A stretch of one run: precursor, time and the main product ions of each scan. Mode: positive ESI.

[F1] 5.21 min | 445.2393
strong (>30%): 445.2405
medium (5-30%): 104.0631 171.1358 285.1583 333.1706 358.8823 387.2201 437.8357 443.2485
weak (<5%): 201.1214 214.7579 269.1985 322.3040 331.1973 334.2141 340.3069 361.1973 376.2428 384.7098 391.2881 410.2969 411.2933 415.8874 419.2549 425.2915 443.3334

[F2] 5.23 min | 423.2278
strong (>30%): 171.1360 421.2681 423.2278
medium (5-30%): 169.0516 172.1425 203.1759 255.0793 277.2155 283.1488 300.2521 305.1831 307.2415 308.8833 323.2017 333.1999 350.1735 353.9603 355.2045 358.8863 359.2371 365.2600 377.2243 392.7583 398.0536 404.2283 404.2683 409.2537 414.2211

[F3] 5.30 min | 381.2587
strong (>30%): 122.0761 231.1055 237.1107 249.1163 260.1714 269.1726 276.0041 296.1588 297.1014 311.1156 311.1823 321.3224 323.1803 341.9064 357.2331 359.2372 365.2449 369.9767 370.2256 379.2623
medium (5-30%): 297.1323 321.1726 328.2233 333.8797 379.1868

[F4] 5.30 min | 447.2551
strong (>30%): 141.9598 151.0577 229.1370 237.2149 248.1435 277.0864 331.1686 368.1262 405.0851 407.2070 412.2994 435.2953 435.7023 444.3458 445.2470 445.3518 445.7467
medium (5-30%): 142.9337 212.1295 268.9865 279.1110 306.1750 347.2412 375.2247 377.2746 383.2905 388.1100 409.8741

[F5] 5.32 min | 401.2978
strong (>30%): 99.0492 99.1324 100.1357 130.0470 147.0745 203.0624 256.1516 280.2493 291.1960 293.1726 299.1632 312.2575 319.2955 321.1047 327.1783 336.2696 346.9222 364.2147 383.0254 383.1189 383.2923 384.2869 394.0847 399.1741 399.2258 399.2707 399.3014
medium (5-30%): 366.2497

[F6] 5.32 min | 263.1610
strong (>30%): 134.9995 139.0391 181.1167 207.1327 220.1287 233.1736 238.1322 243.2145 261.0967 261.1434

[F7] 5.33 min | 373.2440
strong (>30%): 171.1099 241.1826 313.2135 355.2608 356.2555 373.2448
medium (5-30%): 94.0490 113.0694 136.9163 149.0172 151.0430 154.8532 159.0759 175.1454 192.0885 247.2006 253.2231 259.1643 314.2144 317.2964 327.1100 334.6583 335.2120 352.9238 354.2711 355.1670 371.2322 371.3024

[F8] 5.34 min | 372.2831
strong (>30%): 113.0719 116.0778 159.0777 214.2274 253.0140 253.2103 253.2515 293.2577 303.2091 308.2189 311.2523 313.1618 324.2973 327.1242 327.2106 329.2587 335.2519 355.2563 356.2582 370.2742
medium (5-30%): 160.0577 279.2804 302.2174 311.2207 313.2148 357.2666 370.1832 370.3152

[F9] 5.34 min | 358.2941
strong (>30%): 104.0793 224.1391 358.2922
medium (5-30%): 112.0772 175.1032 185.1269 192.1961 220.9325 227.1167 247.1660 297.2590 300.8661 311.3014 322.2076 324.1361 328.1726 343.2028 356.1878 356.3456
weak (<5%): 215.1985

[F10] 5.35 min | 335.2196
strong (>30%): 150.8058 213.9041 215.1168 221.1278 231.8533 231.8957 237.1472 249.0722 271.1942 296.1106 333.2032 335.2180
medium (5-30%): 172.0510

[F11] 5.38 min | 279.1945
strong (>30%): 135.0873 181.1193 188.2132 215.1372 219.1670 221.1485 233.2251 237.1840 239.1634 243.2111 277.1431 277.1720 279.1904
medium (5-30%): 117.0749 261.1884 277.2258

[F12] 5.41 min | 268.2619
strong (>30%): 268.2635
medium (5-30%): 105.0645 113.0592 152.1064 153.8764 163.1419 167.8478 169.1577 171.1177 203.0340 205.1951 216.1866 233.2282 235.2081 236.0850 249.1508 253.2452 265.7191 266.1864
weak (<5%): 245.7632 251.2254

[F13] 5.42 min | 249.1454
strong (>30%): 249.1446
medium (5-30%): 117.0685 119.0885 150.0661 153.0308 189.1544 191.1765 203.1418 206.9121 207.0639 209.1109 213.1335 213.1597 215.1811 233.0489 236.0911

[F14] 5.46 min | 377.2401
strong (>30%): 377.2402
medium (5-30%): 104.9176 110.0719 150.8473 151.0502 152.0278 170.0622 177.0548 186.1057 191.1076 227.1826 262.1814 263.1588 263.2331 271.0368 303.2250 311.1267 312.1447 333.2541 334.1631 335.3065 349.2241 353.1329 357.2139 360.1351 361.2086 374.2610 375.2160

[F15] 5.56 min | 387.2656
strong (>30%): 136.9222 341.1298 387.2647
medium (5-30%): 154.9298 159.0798 224.8161 225.1445 257.1561 273.0395 273.1579 282.2857 305.1092 306.1122 323.1234 324.1340 324.8820 325.1199 342.1456 344.1328 346.1306 349.2021 353.2791 359.1541 364.1501 365.1422 366.1774 369.2650 385.3076

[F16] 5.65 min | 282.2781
strong (>30%): 282.2796
medium (5-30%): 247.1694 252.2613 257.2550 262.1785 264.2548 265.1679 267.2918 280.1975 280.2227

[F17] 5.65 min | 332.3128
strong (>30%): 332.3131
medium (5-30%): 112.1153 133.1076 139.8571 149.0558 157.1228 190.0939 222.1918 269.2738 285.2997 289.1484 289.2161 296.2787 297.3004 313.1304 313.2572 314.2952 315.2506 326.8546 330.2384 330.3103
weak (<5%): 188.0905 327.2073

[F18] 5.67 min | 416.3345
strong (>30%): 416.3393
medium (5-30%): 103.9434 119.0842 147.9065 208.2140 209.1110 212.0744 213.1888 279.1476 283.1422 305.2006 306.2097 307.2031 313.2677 339.1115 347.0854 355.2721 366.1850 371.0916 372.1544 384.2184 391.1310 392.1157 396.4193 401.3842 403.4844 414.1726 414.2695

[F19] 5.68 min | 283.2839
strong (>30%): 79.0625 87.9645 107.0889 119.0820 125.0963 153.0530 165.1334 171.1438 186.8479 199.1253 217.1916 241.2104 242.0334 249.2043 266.2775 281.1747

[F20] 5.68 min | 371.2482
strong (>30%): 102.0568 109.0990 129.0675 130.0461 140.9135 147.0798 149.1241 227.9755 243.1245 247.1506 255.2310 268.2493 271.6993 287.1921 306.2446 306.7115 311.1261 312.1134 325.3127 327.2684 334.1335 353.3097 363.1748 368.2751 369.2562 369.2807 369.3377 371.2511

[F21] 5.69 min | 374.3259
strong (>30%): 249.1509 255.2292 374.3260
medium (5-30%): 166.1272 199.1056 208.7830 219.0670 240.9138 248.1278 263.1623 265.1679 265.9625 267.1584 268.2656 289.1619 293.2068 296.9813 308.1911 334.1379 335.2011 337.2294 347.2375 356.2632 364.6593 372.2619 372.3150
weak (<5%): 256.2318

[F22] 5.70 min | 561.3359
strong (>30%): 194.1602 223.0946 227.1259 250.1729 259.1451 291.1859 311.1261 319.1676 341.1376 345.0971 345.1452 369.2000 380.2416 387.2086 395.2235 397.2718 402.0105 406.2235 414.2900 434.2743 445.2510 506.1982 517.0837 523.3391 546.0079 561.3359
medium (5-30%): 316.1772 355.1971

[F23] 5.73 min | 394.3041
strong (>30%): 394.3073
medium (5-30%): 103.9028 110.0764 149.0439 156.0760 184.1588 201.1554 213.1249 235.1166 261.0613 278.9480 284.1611 285.1618 311.1299 313.6870 329.2083 333.2362 334.1270 335.2265 336.2148 347.2226 348.3080 362.3067 376.2662 377.2668 383.1930 391.2569 392.2457

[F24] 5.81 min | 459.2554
strong (>30%): 349.8272 417.1404 459.2551
medium (5-30%): 142.0095 155.0787 199.1730 217.1036 229.1972 249.1823 275.1747 305.2075 307.1403 323.1588 325.1403 333.2217 336.1820 337.1242 345.2006 347.2226 383.1891 389.1898 401.2446 428.2274 443.1451 457.2111 457.2537 457.2897 457.3388

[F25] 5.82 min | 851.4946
strong (>30%): 337.9579 362.9320 365.3095 402.2619 451.1499 476.1758 493.3220 528.9908 563.9682 675.9615 693.7902 744.3347 770.4610 778.0537 801.2691 820.4417 830.0930 833.4681 848.1556 848.5035 848.9442 849.3733 849.4822 851.4906
medium (5-30%): 213.1539 342.9117 575.3228 695.3953

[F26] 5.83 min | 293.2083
strong (>30%): 291.1923 293.2065
medium (5-30%): 110.0678 117.8969 133.0616 137.1027 139.0344 151.1099 178.1291 203.8374 207.0524 212.8546 217.1885 219.1641 225.1623 226.9518 231.2082 237.8988 253.8980 268.0014 273.8819 275.1217 275.1961 277.2121 291.0703 291.2246
weak (<5%): 290.0559 291.3114

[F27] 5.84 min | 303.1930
strong (>30%): 132.1196 254.2865 303.1951
medium (5-30%): 82.0816 91.0658 147.1160 164.1067 181.8754 207.1240 208.7829 243.1399 245.1146 256.2853 267.2883 275.1284 284.2871 286.3089 301.1505 301.1632 301.2149

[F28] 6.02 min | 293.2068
strong (>30%): 275.1965 291.1514 293.2094
medium (5-30%): 167.8941 193.1657 222.1412 227.8101 227.8702 277.2087 291.1938

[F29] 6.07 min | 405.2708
strong (>30%): 405.2711
medium (5-30%): 243.1243 269.3389 272.9472 291.1925 293.2168 299.1218 311.2558 318.2080 336.2183 339.1882 339.2395 345.4001 346.2180 349.0755 357.2403 362.1701 398.1328 398.6770 402.3774 403.2882
weak (<5%): 268.9830 298.2068 325.1437 365.1571 367.1337 369.1423 403.3202

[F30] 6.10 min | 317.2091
strong (>30%): 82.0456 142.8527 273.1973 275.1978 277.2188 282.0547 298.3142 299.1949 300.1037 300.1968 315.1843 315.2435 315.2717 317.2101
medium (5-30%): 203.9085 255.2796 259.0842 272.7336 279.1874 283.0818 296.3539 301.2184

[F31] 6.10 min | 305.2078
strong (>30%): 163.1089 219.1724 235.1013 303.1912 305.2054
medium (5-30%): 81.0965 93.0518 105.9108 144.0948 167.1137 179.0361 201.9522 207.0668 218.7695 239.0791 248.1967 267.1843 297.2008

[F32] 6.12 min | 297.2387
strong (>30%): 297.2420
medium (5-30%): 109.1053 111.0766 141.0529 177.1318 233.8853 243.2083 245.2207 257.1433 257.2389 259.2060 261.1418 274.1159 277.2049 295.2151 295.2517

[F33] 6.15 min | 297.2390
strong (>30%): 255.2415 257.2614 282.2788 295.2209 297.2373
medium (5-30%): 109.1011 111.1270 151.0235 154.1359 185.1162 190.1241 200.8365 203.1759 213.7879 226.9579 230.1081 252.8432 257.2901 267.8452 269.3195 269.7541 273.7075 279.2207 295.1116 295.2586

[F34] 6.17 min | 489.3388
strong (>30%): 489.3396
medium (5-30%): 170.1220 181.0256 199.1280 209.0562 215.0293 215.1256 235.1501 261.1706 291.1891 297.2419 300.1657 317.2644 332.1870 373.2454 399.1541 400.1648 408.3562 411.1602 442.2028 464.2684 469.2995 472.3960 486.3616 487.2470 487.3051 487.3589 487.3896

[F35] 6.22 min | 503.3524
strong (>30%): 443.2104 503.3525
medium (5-30%): 140.8850 142.9406 157.1051 224.9323 259.1384 263.0813 263.1136 273.1740 276.0566 304.2968 314.2157 337.1567 340.2555 347.2037 355.2116 405.2488 439.1525 444.1986 444.2347 467.3179 474.7952 500.2817 500.8013 501.2699 501.3002 501.3471

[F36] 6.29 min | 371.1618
strong (>30%): 369.1619 371.1641
medium (5-30%): 139.0719 151.0404 256.2789 263.2395 265.1223 267.0377 280.2624 312.2467 327.2105 328.1889 329.1250 329.2478 336.2584 347.1963 351.1385 351.1646 351.2914 354.2746 368.4243 369.2411 369.2653 369.2949 369.4406
weak (<5%): 125.0427 272.7039 355.2267

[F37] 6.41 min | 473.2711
strong (>30%): 473.2691
medium (5-30%): 227.2014 298.2031 301.7018 305.2418 311.1150 339.1604 390.1469 407.1473 408.1305 410.3530 422.4965 435.9134 458.0066 462.2845 464.2807 471.3085
weak (<5%): 125.0449 178.0545 219.1668 228.2006 236.1386 281.1592 324.2217 329.2078 333.1849 337.2077 365.2823

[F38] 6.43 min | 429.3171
strong (>30%): 429.3194
medium (5-30%): 133.0845 192.1822 193.9271 211.9321 217.9723 221.1381 226.9667 227.1977 228.1947 247.2536 273.0688 274.1552 280.7523 309.2889 315.1535 329.2008 337.0727 357.1160 361.7383 365.1722 367.2861 371.1642 380.2684 418.4564 426.2359 426.3603 427.2940

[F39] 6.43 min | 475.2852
strong (>30%): 475.2868
medium (5-30%): 87.0187 339.1515 373.7106 473.2726 473.3414 473.7720
weak (<5%): 158.1396 166.0937 183.1714 191.1819 227.1971 229.2030 281.2361 287.1581 340.1454 358.9949 388.1644 392.1586 394.3372 396.9104 407.1263 439.3402 441.7297 457.3681 469.4199 472.7289 473.2223

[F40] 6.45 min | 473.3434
strong (>30%): 471.3089 473.3491
medium (5-30%): 110.9633 154.9349 187.2180 189.1702 228.2009 229.1399 229.1610 241.9373 246.1752 285.1315 299.9313 301.1907 339.1634 386.1439 390.1434 407.1380 408.1390 410.1721 430.7227 434.1455 436.3878 443.4928 458.2627 463.2526 470.9436 471.2691

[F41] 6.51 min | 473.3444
strong (>30%): 473.3430
medium (5-30%): 107.0856 151.9027 190.2063 203.1332 219.1080 255.1713 284.1576 312.1483 339.2688 341.1998 350.8957 355.2325 355.2718 358.3584 359.2029 375.7295 385.8935 409.9100 413.2563 414.7557 427.1323 441.5082 444.1929 470.3778 470.9521 471.0903 471.3162

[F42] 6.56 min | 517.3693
strong (>30%): 277.1459 312.1976 439.7453 449.3790 455.3064 495.9600 500.3979 514.2903 514.3674 514.9431 514.9738 515.3016 515.8351 517.3678
medium (5-30%): 226.9518 259.1322 288.1777 331.1503 383.1656 394.3612 409.2375 424.7582 440.2672 450.3807 479.1466 515.3593 515.4012

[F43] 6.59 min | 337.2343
strong (>30%): 337.2368
medium (5-30%): 141.1592 152.0940 219.0490 221.1218 224.9114 241.2410 279.1771 279.7827 294.1410 294.2229 295.1591 295.2206 319.2774 321.2578 335.2384

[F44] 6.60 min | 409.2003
strong (>30%): 409.2010
medium (5-30%): 203.1785 210.1308 213.2263 221.1336 224.1449 239.0881 266.1018 283.1083 285.1649 299.1650 311.2451 312.2607 314.1592 336.2291 353.1552 358.2270 358.7317 359.2404 359.2706 371.1563 375.2164 375.7332 390.2257 402.2974 406.1990 406.7086 407.2020

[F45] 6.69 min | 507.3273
strong (>30%): 507.3297
medium (5-30%): 111.0430 118.1607 127.0382 171.0708 216.1134 227.1738 228.2039 243.1197 259.1161 299.1287 335.1281 351.2804 360.2260 364.2298 368.8825 371.2755 421.2321 422.2107 435.2410 436.2339 441.2616 475.2481 486.2698 493.8170 503.4835 504.9628 505.3090

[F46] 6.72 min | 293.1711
strong (>30%): 293.1711
medium (5-30%): 98.0592 175.0399 194.0991 220.9207 221.0686 226.9487 233.2312 254.7963 257.0601 266.9077 267.9948 272.1323 273.1116 273.1445 273.2267 275.2316 276.1196 277.2220 290.1677

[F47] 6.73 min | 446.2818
strong (>30%): 446.2852
medium (5-30%): 95.0825 108.9701 121.1038 206.0312 254.1422 319.2206 325.2370 337.2263 351.2057 363.3035 379.2368 381.2161 401.1247 413.3301 425.3572 428.0048 436.2878 443.2915 444.2810 444.3317
weak (<5%): 297.2418 364.4310 385.1432 388.1253 402.7807 402.8206 444.1887

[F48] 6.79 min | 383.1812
strong (>30%): 383.1847
medium (5-30%): 380.0241 380.2437 380.7392 381.2341 381.2598
weak (<5%): 142.9407 177.1237 180.0708 228.9922 254.3200 261.2639 271.1732 274.7983 301.8923 306.8856 319.3025 327.0450 328.2122 341.2068 342.2190 352.1949 355.2043 362.7650 364.3590 366.3905 380.6568 381.2456

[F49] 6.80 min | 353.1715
strong (>30%): 353.1741
medium (5-30%): 142.9098 145.1119 183.0153 220.1936 239.2145 243.2051 248.9717 265.1451 271.1548 283.1621 293.2032 305.1343 313.2896 314.3076 317.7112 323.1228 331.3103 333.1925 350.3335 351.2043 351.2428
weak (<5%): 89.0430 163.1571 271.1876 350.2627

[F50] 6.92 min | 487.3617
strong (>30%): 487.3611
medium (5-30%): 139.9771 160.9579 187.8667 233.1826 271.1778 297.2487 383.1617 395.2272 407.1826 453.3040 453.7978 454.2961 465.2767 484.2705
weak (<5%): 218.9196 310.1998 351.2497 353.1704 371.2371 377.1739 421.3073 426.3471 445.2549 477.6969 484.3537 485.0899 485.2722

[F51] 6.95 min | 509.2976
strong (>30%): 509.3026
medium (5-30%): 177.1141 255.2288
weak (<5%): 146.0967 207.0583 209.1427 217.1095 227.2369 237.2701 256.0530 257.2359 291.1690 295.2860 327.1997 332.1690 345.3301 393.2122 397.2685 439.2574 441.2996 447.5176 467.7618 475.2892 476.3063 498.3170 507.3197 507.3518

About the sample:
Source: Homo sapiens
Mass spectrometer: maXis
Preparation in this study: Skin swabs extracted in 50% ethanol, analysed by LC-MS/MS on a Bruker maXis qTOF.
Study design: Skin swab samples were collected from 17 facial spots of one volunteer every day for 10 days to map the skin surface chemistry over time. Beauty products used by the subject were also analysed to relate skin molecules to product exposure.
Run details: time: day 10; material: facial skin swab
Dataset: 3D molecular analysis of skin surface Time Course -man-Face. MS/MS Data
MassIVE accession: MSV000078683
